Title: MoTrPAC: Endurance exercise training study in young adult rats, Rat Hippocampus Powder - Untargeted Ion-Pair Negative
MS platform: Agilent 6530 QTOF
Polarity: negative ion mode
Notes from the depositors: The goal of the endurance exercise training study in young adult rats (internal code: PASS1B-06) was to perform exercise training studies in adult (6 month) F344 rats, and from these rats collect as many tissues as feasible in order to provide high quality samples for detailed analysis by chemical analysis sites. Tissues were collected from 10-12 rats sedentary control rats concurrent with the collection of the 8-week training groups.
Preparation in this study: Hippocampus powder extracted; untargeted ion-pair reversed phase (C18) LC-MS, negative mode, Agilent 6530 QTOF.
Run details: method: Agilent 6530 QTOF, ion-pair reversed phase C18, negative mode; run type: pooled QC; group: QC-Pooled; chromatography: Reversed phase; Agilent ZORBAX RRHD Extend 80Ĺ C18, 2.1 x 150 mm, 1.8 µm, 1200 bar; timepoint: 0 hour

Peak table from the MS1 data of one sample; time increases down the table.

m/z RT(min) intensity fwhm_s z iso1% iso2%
956.678 6.05 1.5e3 10 - - -
646.783 6.07 2.7e3 12 - - -
766.741 6.07 1.1e3 15 - - -
864.718 6.08 1.9e3 10 - - -
611.143 6.08 1.8e3 21 - - -
137.892 6.08 1.6e3 6 - - -
848.752 6.08 1.1e3 11 - - -
750.777 6.10 2.1e3 10 - - -
553.138 6.10 1.9e3 6 - - -
956.975 6.12 3.9e3 23 - - -
124.991 6.15 1.9e3 8 - - -
652.799 6.15 1.9e3 13 - - -
540.056 6.15 1.0e3 5 - - -
132.900 6.17 2.6e3 16 - - -
458.008 6.18 1.7e3 17 1 42 32
155.866 6.18 1.2e3 9 - - -
457.012 6.18 1.2e3 11 - - -
399.949 6.22 1.2e3 11 - - -
153.868 6.23 1.5e3 16 - - -
456.012 6.25 2.4e3 16 - - -
694.894 6.25 2.1e3 4 - - -
596.915 6.25 1.4e3 6 - - -
574.934 6.25 1.1e3 12 - - -
356.998 6.28 1.2e3 6 - - -
604.105 6.30 1.7e3 7 - - -
1061.093 6.32 2.2e3 5 1 36 -
915.006 6.32 1.1e3 4 - - -
259.023 6.33 4.1e3 10 - - -
412.031 6.33 1.9e3 6 - - -
921.023 6.33 1.6e3 7 1 38 -
358.947 6.33 1.5e3 14 - - -
758.969 6.35 1.9e3 8 - - -
736.987 6.35 1.9e3 9 - - -
899.039 6.35 1.5e3 8 - - -
1018.998 6.35 1.3e3 9 - - -
850.927 6.35 1.2e3 8 - - -
752.955 6.35 1.1e3 9 - - -
541.034 6.37 2.2e3 10 - - -
476.958 6.37 2.0e3 14 - - -
856.946 6.37 1.7e3 11 - - -
660.992 6.37 1.5e3 8 - - -
1012.032 6.38 1.1e3 13 - - -
152.003 6.38 1.0e3 10 - - -
136.893 6.40 1.7e3 6 - - -
243.967 6.42 1.4e3 11 - - -
647.110 6.43 1.3e3 9 - - -
387.080 6.45 1.1e3 9 - - -
419.049 6.50 3.1e3 8 - - -
307.033 6.53 1.0e3 7 - - -
425.065 6.55 2.1e3 4 - - -
406.318 6.55 1.4e3 12 - - -
346.989 6.55 1.3e3 6 - - -
322.113 6.57 1.0e3 4 - - -
389.039 6.58 1.3e3 7 - - -
501.052 6.58 1.1e3 7 - - -
89.025 6.60 4.5e3 14 - - -
289.033 6.60 2.4e3 8 - - -
201.039 6.62 1.8e3 8 - - -
319.044 6.62 1.7e3 10 - - -
196.896 6.62 1.6e3 4 - - -
283.067 6.62 1.3e3 7 - - -
463.041 6.62 1.0e3 4 - - -
203.083 6.63 3.8e3 6 - - -
191.020 6.63 3.6e3 6 - - -
205.077 6.63 2.7e3 7 - - -
130.945 6.63 2.0e3 8 - - -
1041.040 6.63 1.1e3 47 - - -
611.146 6.63 1.1e3 13 - - -
453.015 6.63 1.1e3 7 - - -
146.046 6.65 1.1e3 8 - - -
259.023 6.66 2.3e3 13 - - -
253.050 6.66 1.7e3 6 - - -
461.048 6.68 1.7e3 14 - - -
59.014 6.68 1.3e3 21 - - -
453.018 6.70 1.9e3 8 - - -
776.932 6.70 1.9e3 11 - - -
477.015 6.70 1.9e3 12 - - -
678.957 6.70 1.9e3 10 - - -
872.952 6.70 1.6e3 12 - - -
399.073 6.70 1.3e3 6 - - -
492.981 6.70 1.2e3 6 - - -
917.000 6.70 1.2e3 8 - - -
841.009 6.70 1.0e3 6 - - -
625.031 6.71 4.2e3 7 - - -
850.970 6.71 3.5e3 10 - - -
1038.949 6.71 3.2e3 7 - - -
752.993 6.71 2.6e3 10 - - -
819.029 6.71 2.2e3 7 - - -
491.054 6.71 2.1e3 6 - - -
822.971 6.71 1.9e3 6 - - -
470.999 6.71 1.9e3 8 - - -
672.942 6.71 1.9e3 8 - - -
866.936 6.71 1.7e3 10 - - -
462.102 6.71 1.6e3 7 - - -
946.991 6.71 1.4e3 9 - - -
398.940 6.71 1.4e3 7 - - -
964.917 6.71 1.4e3 12 - - -
1013.022 6.71 1.1e3 7 - - -
647.014 6.71 1.1e3 7 - - -
828.988 6.73 4.5e3 7 1 21 22
656.975 6.73 4.1e3 9 - - -
925.008 6.73 3.9e3 8 1 23 -
1022.984 6.73 3.9e3 7 1 37 -
918.992 6.73 3.7e3 7 - - -
552.984 6.73 3.6e3 9 - - -
634.993 6.73 3.5e3 7 1 17 -
1112.988 6.73 3.1e3 6 1 30 -
724.995 6.73 2.7e3 7 - - -
897.008 6.73 2.6e3 5 1 29 -
991.039 6.73 2.5e3 5 - - -
484.959 6.73 2.5e3 10 - - -
1016.970 6.73 2.4e3 8 1 36 44
650.959 6.73 1.9e3 9 - - -
797.045 6.73 1.9e3 7 - - -
1044.967 6.73 1.8e3 8 - - -
1075.036 6.73 1.8e3 7 - - -
1185.029 6.73 1.7e3 5 - - -
350.978 6.73 1.6e3 13 - - -
666.058 6.73 1.4e3 6 - - -
1060.935 6.73 1.3e3 10 - - -
570.953 6.73 1.3e3 8 - - -
574.969 6.73 1.3e3 8 - - -
534.186 6.73 1.2e3 6 - - -
494.042 6.73 1.1e3 9 - - -
1179.020 6.73 1.1e3 15 - - -
1007.013 6.73 1.0e3 9 - - -
844.956 6.75 3.5e3 7 - - -
746.979 6.75 3.0e3 8 1 25 -
1091.005 6.75 2.7e3 6 1 97 49
940.975 6.75 2.6e3 8 - - -
386.985 6.75 2.3e3 7 - - -
440.992 6.75 2.3e3 7 - - -
1119.000 6.75 2.1e3 7 - - -
300.048 6.75 1.9e3 8 - - -
1194.998 6.75 1.7e3 5 1 38 -
1001.000 6.75 1.5e3 6 - - -
96.970 6.75 1.4e3 15 - - -
742.966 6.75 1.3e3 6 - - -
363.032 6.75 1.3e3 8 - - -
1134.971 6.75 1.3e3 8 1 47 -
1142.942 6.75 1.1e3 11 - - -
942.933 6.75 1.1e3 10 - - -
862.932 6.75 1.0e3 8 - - -
78.960 6.76 3.6e3 8 - - -
948.949 6.76 1.4e3 9 - - -
672.186 6.76 1.4e3 8 - - -
580.984 6.76 1.2e3 9 - - -
768.962 6.76 1.2e3 9 - - -
676.098 6.78 2.7e3 7 - - -
848.112 6.78 2.6e3 6 - - -
870.095 6.78 1.3e3 10 - - -
587.069 6.78 1.3e3 7 - - -
393.074 6.78 1.2e3 8 - - -
834.240 6.78 1.0e3 8 - - -
297.036 6.78 1.0e3 7 - - -
491.034 6.80 2.1e3 6 - - -
485.013 6.80 1.9e3 7 - - -
1024.039 6.80 1.6e3 11 - - -
411.079 6.80 1.4e3 7 - - -
1042.105 6.80 1.4e3 5 - - -
754.947 6.80 1.3e3 9 - - -
217.082 6.80 1.1e3 7 - - -
330.973 6.80 1.1e3 6 - - -
389.097 6.81 2.8e3 6 - - -
103.040 6.81 1.9e3 7 - - -
395.006 6.81 1.5e3 5 - - -
417.048 6.81 1.3e3 4 - - -
692.063 6.81 1.2e3 6 - - -
445.051 6.81 1.1e3 7 - - -
679.004 6.81 1.1e3 6 - - -
518.080 6.81 1.1e3 14 - - -
373.024 6.83 1.0e3 6 - - -
1001.922 6.85 1.3e3 7 - - -
504.084 6.85 1.3e3 10 - - -
999.925 6.85 1.2e3 11 - - -
672.085 6.86 3.3e3 7 - - -
80.917 6.86 2.1e3 4 - - -
522.054 6.86 1.8e3 4 - - -
694.066 6.86 1.7e3 4 - - -
180.842 6.86 1.6e3 5 - - -
78.920 6.86 1.0e3 5 - - -
635.141 6.88 3.9e3 4 1 22 -
328.058 6.88 2.9e3 8 - - -
426.036 6.88 1.6e3 10 - - -
178.845 6.88 1.3e3 7 - - -
613.159 6.88 1.2e3 5 - - -
807.155 6.88 1.1e3 5 - - -
495.083 6.88 1.1e3 5 - - -
132.925 6.88 1.1e3 5 - - -
792.042 6.88 1.0e3 6 - - -
473.101 6.90 4.1e3 4 - - -
695.091 6.90 3.2e3 7 1 36 -
318.076 6.90 1.4e3 10 - - -
440.051 6.91 4.0e3 8 - - -
560.019 6.91 1.7e3 7 - - -
1087.019 6.91 1.4e3 11 - - -
790.064 6.91 1.2e3 8 - - -
366.027 6.93 2.9e3 7 - - -
388.009 6.93 2.6e3 9 - - -
416.974 6.93 1.7e3 11 - - -
418.072 6.93 1.6e3 6 - - -
755.043 6.93 1.6e3 7 - - -
438.956 6.93 1.4e3 12 - - -
282.999 6.93 1.3e3 10 - - -
532.226 6.93 1.3e3 5 - - -
338.032 6.93 1.2e3 7 - - -
324.087 6.95 3.1e3 9 1 31 -
304.981 6.95 2.6e3 8 - - -
550.948 6.95 2.0e3 6 - - -
733.061 6.95 1.7e3 7 1 46 -
656.921 6.95 1.5e3 7 - - -
686.018 6.95 1.4e3 6 - - -
544.931 6.95 1.3e3 6 - - -
777.024 6.95 1.2e3 6 - - -
568.007 6.95 1.2e3 8 - - -
299.991 6.95 1.1e3 8 - - -
110.986 6.96 4.6e3 19 - - -
288.121 6.96 4.5e3 6 - - -
448.114 6.96 3.9e3 5 1 16 -
602.920 6.96 1.7e3 10 - - -
636.859 6.96 1.4e3 9 - - -
678.907 6.96 1.2e3 7 - - -
252.019 6.96 1.2e3 11 - - -
998.825 6.96 1.1e3 9 - - -
212.933 6.96 1.1e3 8 - - -
278.010 6.96 1.1e3 6 - - -
730.876 6.98 4.0e3 7 - - -
502.881 6.98 1.8e3 6 - - -
708.893 6.98 1.6e3 5 - - -
716.861 6.98 1.5e3 11 - - -
468.943 6.98 1.3e3 10 - - -
470.896 6.98 1.3e3 7 - - -
476.911 6.98 1.3e3 16 - - -
722.878 6.98 1.2e3 10 - - -
790.900 6.98 1.1e3 8 - - -
842.862 6.98 1.0e3 6 - - -
490.928 7.00 4.4e3 11 1 16 -
618.885 7.00 3.2e3 9 - - -
752.858 7.00 2.3e3 10 - - -
422.095 7.00 1.7e3 9 - - -
850.835 7.00 1.5e3 12 - - -
984.811 7.00 1.3e3 10 - - -
744.860 7.00 1.3e3 13 - - -
738.842 7.00 1.3e3 10 - - -
346.908 7.00 1.1e3 9 - - -
378.934 7.01 4.1e3 10 - - -
506.893 7.01 2.8e3 12 - - -
640.868 7.01 2.2e3 12 - - -
372.919 7.01 2.1e3 11 - - -
1033.988 7.01 1.9e3 32 - - -
446.098 7.01 1.8e3 18 - - -
864.849 7.01 1.6e3 10 - - -
658.840 7.01 1.4e3 11 - - -
886.833 7.01 1.1e3 10 - - -
582.887 7.01 1.1e3 10 - - -
610.887 7.01 1.1e3 10 - - -
1006.790 7.01 1.0e3 10 - - -
222.978 7.03 2.8e3 13 - - -
624.901 7.03 2.7e3 11 - - -
178.884 7.03 2.2e3 20 - - -
524.865 7.03 1.8e3 10 - - -
646.884 7.03 1.3e3 12 - - -
736.892 7.03 1.1e3 9 - - -
229.083 7.05 2.8e3 6 - - -
604.871 7.05 1.7e3 9 - - -
364.917 7.05 1.4e3 12 - - -
758.874 7.05 1.3e3 10 - - -
210.911 7.06 3.3e3 19 - - -
512.910 7.06 2.4e3 15 - - -
492.878 7.06 1.1e3 10 - - -
672.259 7.13 3.1e3 7 1 46 -
1028.026 7.13 1.3e3 7 - - -
1050.006 7.13 1.2e3 8 - - -
930.053 7.15 3.0e3 5 1 28 -
908.073 7.15 2.5e3 5 1 29 -
812.044 7.15 1.9e3 8 - - -
1029.136 7.15 1.6e3 4 1 49 -
916.035 7.15 1.3e3 10 - - -
928.118 7.15 1.3e3 5 - - -
96.970 7.15 1.2e3 18 - - -
638.025 7.16 2.8e3 10 - - -
894.050 7.16 2.6e3 8 1 39 -
818.059 7.16 2.1e3 8 1 52 -
578.028 7.16 1.6e3 11 - - -
1139.120 7.16 1.4e3 4 - - -
696.013 7.16 1.4e3 8 - - -
1086.135 7.16 1.3e3 9 - - -
1131.617 7.16 1.1e3 7 2 72 -
963.156 7.18 2.2e3 8 - - -
831.124 7.18 1.6e3 9 - - -
933.636 7.18 1.5e3 6 - - -
962.597 7.18 1.2e3 7 - - -
1072.132 7.18 1.1e3 6 - - -
698.078 7.20 4.5e3 10 1 28 36
612.070 7.20 2.4e3 7 - - -
601.078 7.20 2.3e3 9 2 71 -
652.046 7.20 2.3e3 8 - - -
686.158 7.20 1.6e3 13 - - -
809.153 7.20 1.5e3 9 - - -
826.106 7.20 1.4e3 8 - - -
1068.625 7.20 1.1e3 6 2 95 -
932.634 7.21 3.9e3 7 2 88 -
576.031 7.21 3.8e3 10 1 24 -
1012.631 7.21 2.9e3 8 2 87 -
859.136 7.21 2.3e3 7 - - -
874.111 7.21 2.0e3 8 1 46 -
856.099 7.21 1.3e3 11 - - -
766.084 7.21 1.3e3 7 - - -
408.014 7.21 1.2e3 9 - - -
969.185 7.21 1.1e3 10 - - -
1015.638 7.23 3.7e3 8 2 74 -
982.152 7.23 2.7e3 10 1 44 -
861.126 7.23 1.9e3 7 1 39 -
1064.626 7.23 1.9e3 8 - - -
820.091 7.23 1.7e3 10 - - -
1071.636 7.23 1.2e3 6 - - -
718.020 7.23 1.2e3 9 - - -
804.045 7.23 1.2e3 8 - - -
832.124 7.23 1.1e3 6 - - -
892.119 7.23 1.1e3 7 - - -
778.039 7.23 1.1e3 14 - - -
720.054 7.25 3.5e3 11 1 38 47
952.141 7.25 3.3e3 6 1 27 -
954.614 7.25 2.2e3 8 2 66 -
726.040 7.25 2.0e3 9 - - -
802.026 7.25 1.7e3 10 - - -
655.994 7.25 1.3e3 10 - - -
1023.618 7.25 1.1e3 7 2 104 -
639.029 7.25 1.1e3 10 - - -
881.116 7.25 1.0e3 6 - - -
563.038 7.26 1.3e3 9 - - -
800.025 7.26 1.1e3 8 - - -
787.116 7.26 1.1e3 10 1 79 -
674.337 7.28 1.9e3 8 1 35 -
966.095 7.28 1.4e3 11 - - -
236.024 7.28 1.1e3 5 - - -
1141.107 7.28 1.1e3 9 - - -
61.989 7.30 3.9e3 18 - - -
1023.102 7.30 2.2e3 6 - - -
1105.106 7.30 2.1e3 7 1 43 -
603.047 7.30 2.0e3 8 - - -
1127.090 7.30 1.4e3 7 - - -
1041.057 7.30 1.1e3 11 - - -
508.108 7.30 1.1e3 9 - - -
259.023 7.31 4.0e3 11 - - -
322.045 7.31 3.7e3 13 - - -
1029.113 7.31 1.9e3 8 1 47 -
1064.071 7.31 1.1e3 6 1 103 -
358.948 7.33 2.0e3 10 - - -
426.029 7.33 1.3e3 13 - - -
960.078 7.33 1.2e3 7 - - -
905.125 7.35 1.5e3 7 - - -
927.107 7.35 1.4e3 7 - - -
886.064 7.35 1.3e3 9 - - -
864.088 7.35 1.2e3 7 - - -
604.056 7.36 3.1e3 10 1 26 -
667.079 7.36 2.0e3 9 - - -
404.047 7.36 1.5e3 12 - - -
612.083 7.36 1.4e3 7 - - -
602.998 7.36 1.1e3 7 - - -
217.003 7.38 1.2e3 34 - - -
480.033 7.38 1.2e3 9 - - -
502.015 7.38 1.1e3 11 - - -
508.032 7.38 1.1e3 12 - - -
407.024 7.38 1.0e3 8 - - -
422.996 7.40 1.3e3 6 - - -
480.982 7.40 1.2e3 9 - - -
420.014 7.40 1.1e3 12 - - -
541.083 7.43 4.3e3 7 1 29 -
99.926 7.43 1.0e3 28 - - -
700.115 7.45 2.2e3 8 - - -
498.983 7.45 1.5e3 7 - - -
552.063 7.48 3.3e3 7 - - -
574.044 7.48 1.3e3 9 - - -
607.001 7.50 2.0e3 9 - - -
103.004 7.51 3.0e3 5 - - -
711.030 7.51 1.7e3 7 - - -
1024.007 7.51 1.6e3 9 - - -
600.977 7.51 1.3e3 9 - - -
623.087 7.51 1.3e3 8 - - -
355.003 7.51 1.2e3 9 - - -
914.104 7.51 1.2e3 11 - - -
985.013 7.51 1.1e3 8 - - -
320.092 7.53 2.7e3 7 - - -
733.012 7.53 1.9e3 7 - - -
187.982 7.53 1.5e3 7 - - -
408.985 7.53 1.3e3 16 - - -
533.083 7.53 1.2e3 7 - - -
572.093 7.55 3.5e3 6 1 28 -
350.109 7.55 2.7e3 8 - - -
342.074 7.55 1.6e3 7 - - -
578.993 7.55 1.2e3 13 - - -
502.996 7.55 1.2e3 13 - - -
565.984 7.55 1.1e3 12 - - -
580.126 7.56 3.0e3 9 1 38 -
741.041 7.56 1.7e3 9 - - -
460.035 7.56 1.3e3 8 - - -
594.077 7.56 1.2e3 6 - - -
424.078 7.56 1.0e3 9 - - -
511.022 7.60 2.1e3 22 - - -
